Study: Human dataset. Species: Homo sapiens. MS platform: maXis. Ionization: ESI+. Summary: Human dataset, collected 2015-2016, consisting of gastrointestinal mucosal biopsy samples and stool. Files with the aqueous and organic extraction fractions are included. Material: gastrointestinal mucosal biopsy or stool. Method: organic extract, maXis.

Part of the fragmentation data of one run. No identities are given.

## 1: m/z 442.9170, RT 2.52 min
        m/z rel_int [%]
    127.084          15
    129.099          40
    130.083          18
    141.099          13
    147.110          26
    159.088          15
    169.093          17
    169.130          15
    181.130          21
    187.139          17
    189.083          47
    197.124          17
    215.133          18
    217.076          81
    221.120          17
    242.108          20
    248.155          49
    330.159          20
    344.185         100
    345.187          20
    361.237          17
    441.236          49

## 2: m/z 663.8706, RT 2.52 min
        m/z rel_int [%]
    129.099         100
    130.084          17
    143.114          24
    147.112          16
    153.100          12
    155.078          13
    157.057          15
    171.109          26
    173.124          13
    182.124          19
    187.102          15
    200.137          14
    201.115          16
    214.076          14
    230.143          26
    248.154          50
    284.190          16
    355.226          13
    413.245          13
    492.281          14
    622.018          18
    663.867          66

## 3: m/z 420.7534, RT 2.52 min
        m/z rel_int [%]
    110.069          19
    127.083          21
    129.099          36
    130.084          17
    147.110          37
    155.078          78
    156.081          11
    178.129          14
    187.067          23
    197.122          13
    199.176          46
    218.144          35
    226.112          12
    243.127          15
    256.123          25
    284.118         100
    285.119          15
    300.150          13
    307.672          20
    331.228          14
    369.203          14
    397.199          20

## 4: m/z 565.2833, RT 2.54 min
        m/z rel_int [%]
    110.066         100
    111.069          12
    120.076          13
    129.096          35
    130.080          16
    147.107          16
    157.092          20
    173.083          13
    173.119          13
    178.125          19
    201.115          16
    206.122          17
    209.083          15
    217.069          15
    223.146          53
    224.153          13
    242.138          16
    244.120          21
    251.141          37
    361.183          19
    448.207          12
    531.284          22

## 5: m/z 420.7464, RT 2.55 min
        m/z rel_int [%]
    110.066          41
    120.075          40
    127.080          28
    129.098          45
    136.071          26
    155.075          66
    156.075          29
    166.082          39
    178.127          33
    185.120          29
    199.173          45
    201.117          34
    209.090          34
    218.141          37
    223.148          30
    225.129          30
    251.139          28
    256.118          59
    284.113         100
    361.186          27
    379.187          27
    397.190          33

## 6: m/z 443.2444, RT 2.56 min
        m/z rel_int [%]
    102.049          36
    129.097         100
    132.074          51
    136.069          42
    143.112          52
    159.088          90
    173.084          38
    175.109          39
    183.106          36
    187.080          79
    197.123          47
    199.175          44
    201.119          38
    202.074          59
    213.079          62
    218.141          49
    230.120          66
    259.099          86
    265.104          36
    272.156          38
    276.123          35
    344.182          34

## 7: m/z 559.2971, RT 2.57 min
        m/z rel_int [%]
    101.069          20
    141.100           5
    156.097           7
    183.109           6
    196.140           7
    197.125          14
    201.119         100
    202.122          14
    214.151          12
    224.134           6
    225.119           6
    229.114          29
    230.115           5
    242.144          11
    246.140           9
    270.139           4
    313.180          14
    331.189           7
    357.169          29
    358.174           6
    470.248           4

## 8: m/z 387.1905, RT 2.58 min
        m/z rel_int [%]
    110.069          34
    115.083          28
    129.100         100
    132.100          38
    141.100          45
    147.111          30
    155.074          34
    169.094          55
    179.098          34
    183.061          62
    183.104          48
    185.052          55
    186.089          28
    187.105          36
    200.135          31
    203.131          31
    205.035          26
    230.073          49
    255.113          86
    315.194          27
    320.162          28
    387.192          47

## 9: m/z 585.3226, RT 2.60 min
        m/z rel_int [%]
    129.100          66
    141.101          14
    168.075           8
    169.094          27
    185.053          32
    186.085          11
    195.036          11
    202.079          29
    212.062          16
    212.136           9
    213.048          19
    230.074         100
    230.147          56
    231.078          11
    254.147           9
    280.124           9
    298.136          16
    299.167          14
    300.187          47
    301.190          11
    343.157          13
    428.279          13

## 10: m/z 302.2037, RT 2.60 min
        m/z rel_int [%]
    110.070           4
    110.993           4
    132.099          96
    133.104           6
    143.116         100
    144.119           9
    145.116           4
    171.111          31
    172.115           6
    189.121          45
    190.122           5
    220.990           4
    246.904           4
    257.183           5

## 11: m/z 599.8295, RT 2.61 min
        m/z rel_int [%]
    127.084          85
    129.100          30
    141.063          43
    147.111          28
    155.078          89
    169.130          59
    197.125          38
    198.085          48
    217.079          58
    240.094          29
    248.156          81
    252.128          26
    284.156          43
    294.176          25
    330.161          46
    361.237          29
    413.197          62
    443.757          25
    474.318          31
    492.285         100
    492.785          67
    526.277          54

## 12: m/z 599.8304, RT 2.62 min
        m/z rel_int [%]
    102.053          38
    120.064          40
    129.100          67
    155.080          62
    169.130          38
    199.068          47
    215.135          51
    217.079          80
    221.124          47
    233.146         100
    242.110          44
    284.154          40
    294.176          48
    330.161          50
    344.188          56
    381.207          36
    413.197          39
    418.213          47
    427.217          42
    438.228          45
    441.239          90
    510.251          56

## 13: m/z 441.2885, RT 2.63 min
        m/z rel_int [%]
    129.100          11
    131.116          28
    143.116          31
    147.110          33
    154.095          10
    155.080          11
    171.110          43
    172.107          15
    182.089          17
    185.162          10
    200.099          34
    208.094          12
    226.152          13
    242.147          21
    244.162         100
    245.165          14
    281.157          15
    282.141          14
    284.192          24
    299.168          26
    313.182          14
    357.245          14

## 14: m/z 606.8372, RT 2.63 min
        m/z rel_int [%]
    102.054          83
    127.083          64
    129.101          77
    155.079         100
    169.131          54
    185.123          45
    189.082          45
    197.127          55
    212.098          42
    217.078          99
    233.147          96
    294.173          49
    301.181          43
    330.158          45
    358.200          52
    360.700          53
    381.207          49
    413.196          48
    452.241          48
    455.255          65
    491.280          43
    526.275          43

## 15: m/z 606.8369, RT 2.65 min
        m/z rel_int [%]
    102.052          86
    129.100          90
    155.079          84
    187.105          49
    195.110          37
    197.125          55
    215.137         100
    217.081          69
    233.145          94
    256.125          93
    284.152          39
    301.186          40
    351.194          42
    358.199          65
    360.695          52
    361.204          38
    381.205          81
    413.203          43
    434.231          52
    452.243          40
    455.254          66
    511.283          44

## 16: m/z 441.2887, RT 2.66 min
        m/z rel_int [%]
    110.071          21
    120.077          30
    129.102          22
    130.085          31
    131.115          34
    143.076          39
    147.110          26
    148.112          20
    171.108          67
    172.104          23
    182.083          19
    183.144          28
    200.100          41
    203.062          23
    226.151          26
    227.157          20
    229.150          24
    244.160         100
    245.163          21
    284.199          24
    299.166          32
    313.182          25

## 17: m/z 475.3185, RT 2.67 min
        m/z rel_int [%]
    101.069          25
    112.087          25
    120.078          68
    129.100          30
    143.116          37
    158.092          26
    169.131          82
    173.127          29
    175.117          40
    185.092          25
    186.087          29
    197.128          29
    230.121          26
    231.111          33
    232.135          26
    242.147          60
    245.127          26
    248.137          35
    271.171          36
    299.168          25
    428.255         100
    475.319          62

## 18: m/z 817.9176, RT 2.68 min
        m/z rel_int [%]
    169.092          14
    183.145          31
    211.141          19
    213.083          21
    241.078          22
    258.138          17
    282.176          45
    283.176          17
    298.140          15
    332.139          14
    342.122         100
    360.129          47
    361.142          16
    413.160          52
    414.153          13
    431.166          37
    444.233          57
    462.259          14
    480.271          14
    602.835          21
    612.320          46
    641.292          14

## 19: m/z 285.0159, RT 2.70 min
        m/z rel_int [%]
     92.048          15
    108.042         100
    109.046           7
    130.014          14
    132.010           5
    156.008          76
    157.010           5

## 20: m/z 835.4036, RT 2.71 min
        m/z rel_int [%]
    173.088          42
    173.124          46
    200.137          20
    201.119          77
    284.153          42
    302.166          37
    346.139          31
    355.189         100
    356.195          32
    373.198          30
    417.164          32
    419.150          70
    420.157          28
    429.237          22
    504.234          25
    518.216          26
    601.251          25
    617.283          21
    619.260          51
    700.316          32
    718.325          41
    835.402          20

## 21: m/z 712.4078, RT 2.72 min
        m/z rel_int [%]
    120.078          25
    136.072          32
    155.078          23
    177.098          12
    187.140          48
    199.176           9
    205.092          18
    215.134          45
    221.087           9
    256.123          15
    280.123          14
    284.118          89
    285.121          12
    300.148          12
    369.206          17
    378.192           9
    397.199          46
    398.202          11
    435.215          14
    486.246         100
    487.247          27
    500.202          14

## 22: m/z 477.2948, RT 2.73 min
        m/z rel_int [%]
    127.084           9
    129.099          13
    130.084           9
    147.109          17
    155.078          63
    187.067          10
    199.176         100
    200.136           7
    200.178          15
    218.144          22
    227.170          49
    228.174           7
    256.124          20
    284.118          97
    285.121          16
    300.147          11
    307.672          10
    331.226          11
    369.205          15
    397.199          32
    440.240           9
    468.234          10

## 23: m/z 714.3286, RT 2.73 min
        m/z rel_int [%]
    120.078          22
    136.073          24
    155.077          27
    177.099          15
    187.140          46
    203.134          11
    205.092          12
    215.134          31
    221.088          12
    284.117          84
    285.120          24
    368.154           9
    369.203          21
    370.204           9
    378.191           9
    397.200          48
    398.202          10
    435.216          10
    486.243         100
    487.248          27
    500.207          18
    510.282           9

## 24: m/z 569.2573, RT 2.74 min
        m/z rel_int [%]
    108.042           8
    156.008         100
    157.011           6
    285.015          67
    286.016           8
    287.011          18

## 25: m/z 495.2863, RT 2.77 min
        m/z rel_int [%]
    120.079         100
    127.083          17
    129.100          37
    136.075          37
    173.129          19
    175.115          17
    186.122          16
    201.121          15
    202.082          34
    204.130          23
    205.129          16
    213.082          17
    215.141          18
    217.094          17
    219.146          54
    233.163          15
    244.087          19
    247.138          19
    261.160          18
    265.143          15
    292.166          15
    370.247          16

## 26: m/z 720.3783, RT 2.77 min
        m/z rel_int [%]
    120.079          17
    136.074          31
    215.098          18
    219.146          50
    229.150          16
    232.125          25
    233.169          26
    242.149          35
    243.130          57
    247.141         100
    261.158          17
    342.201          21
    343.151          21
    357.170          16
    358.154          20
    360.223          39
    366.130          17
    387.177          17
    471.259          19
    474.252          18
    489.267          23
    720.380          18

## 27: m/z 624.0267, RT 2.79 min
        m/z rel_int [%]
    477.983           5
    540.000          11
    622.023         100

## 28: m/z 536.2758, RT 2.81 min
        m/z rel_int [%]
    104.052          41
    120.080          73
    121.082          25
    129.100          24
    130.064          22
    147.112          17
    171.112          16
    181.097          23
    199.107          21
    206.097          88
    207.106          21
    217.128          17
    230.149          21
    233.162          28
    248.157          39
    251.118         100
    279.115          31
    282.141          17
    330.177          22
    349.205          22
    446.254          59
    447.260          28

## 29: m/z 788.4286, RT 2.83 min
        m/z rel_int [%]
    120.082          15
    129.063          21
    146.092          14
    169.136          24
    197.129          26
    229.121          16
    242.150          43
    256.131          18
    272.160         100
    273.163          18
    299.174          15
    330.143          19
    344.194          15
    370.207          20
    419.228          24
    444.259          13
    472.251          24
    473.248          13
    489.279          29
    517.276          31
    614.331          13
    788.429          13

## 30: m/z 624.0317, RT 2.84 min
        m/z rel_int [%]
    477.989           5
    540.006          12
    622.030         100
